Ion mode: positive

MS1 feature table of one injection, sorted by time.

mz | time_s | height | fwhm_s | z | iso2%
153.958 | 3 | 1.2e1 | 4 | - | -
109.962 | 4 | 2.0e0 | 7 | - | -
106.999 | 4 | 3.0e0 | 4 | - | -
201.008 | 5 | 5.1e0 | 4 | - | -
161.075 | 5 | 2.0e0 | 5 | - | -
139.018 | 7 | 1.2e1 | 4 | - | -
129.035 | 8 | 7.1e0 | 5 | - | -
274.878 | 8 | 5.1e0 | 5 | - | -
128.947 | 9 | 1.7e1 | 9 | - | -
241.864 | 9 | 5.1e0 | 4 | - | -
455.776 | 9 | 3.0e0 | 3 | - | -
183.985 | 9 | 8.1e0 | 4 | - | -
107.074 | 9 | 5.1e0 | 4 | - | -
186.963 | 10 | 5.6e1 | 3 | - | -
208.938 | 10 | 7.1e0 | 6 | - | -
114.072 | 10 | 3.0e0 | 3 | - | -
156.964 | 10 | 1.2e1 | 4 | - | -
147.053 | 10 | 7.1e0 | 5 | - | -
110.019 | 11 | 5.1e0 | 4 | - | -
142.962 | 11 | 2.2e1 | 7 | - | -
151.951 | 12 | 1.0e1 | 3 | - | -
175.066 | 12 | 3.0e0 | 7 | - | -
158.000 | 13 | 2.1e1 | 4 | - | -
114.975 | 14 | 1.2e1 | 5 | - | -
143.965 | 14 | 3.2e1 | 10 | - | -
129.044 | 14 | 1.0e1 | 9 | - | -
156.973 | 14 | 9.1e0 | 8 | - | -
115.108 | 14 | 2.0e0 | 4 | - | -
107.955 | 16 | 5.1e0 | 7 | - | -
143.042 | 16 | 3.0e0 | 3 | - | -
140.967 | 16 | 8.1e0 | 3 | - | -
115.953 | 16 | 4.1e0 | 5 | - | -
158.006 | 17 | 1.4e1 | 8 | - | -
155.975 | 17 | 3.0e0 | 4 | - | -
101.047 | 17 | 1.5e1 | 4 | - | -
209.956 | 18 | 4.1e0 | 7 | - | -
301.896 | 18 | 3.0e0 | 2 | - | -
139.966 | 19 | 1.9e1 | 3 | - | -
171.992 | 19 | 7.1e0 | 6 | - | -
210.955 | 19 | 3.3e0 | 4 | - | -
